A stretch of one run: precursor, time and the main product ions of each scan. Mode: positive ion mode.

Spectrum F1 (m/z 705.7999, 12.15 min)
strong (>30%): 705.7990
medium (5-30%): 423.2628 452.2790 467.3007 475.2831 583.3868 641.5106 690.4338

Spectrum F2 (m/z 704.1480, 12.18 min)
strong (>30%): 690.1273 690.4591 700.8691

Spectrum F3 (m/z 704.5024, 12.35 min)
strong (>30%): 380.2448 438.2897 554.3632 700.8792 701.2706

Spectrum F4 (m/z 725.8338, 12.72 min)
strong (>30%): 725.8282
medium (5-30%): 685.4476 686.4536 722.4908 722.7383

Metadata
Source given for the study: food metagenome
Acquired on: maXis
Method: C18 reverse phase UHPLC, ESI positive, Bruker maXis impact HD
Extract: ethanol-water (19:1)
Setting: solid material, frozen
Food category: food_source_plant
Material: Oats_raw
Project: GFOP - Food - Beverage - Data set 1
MassIVE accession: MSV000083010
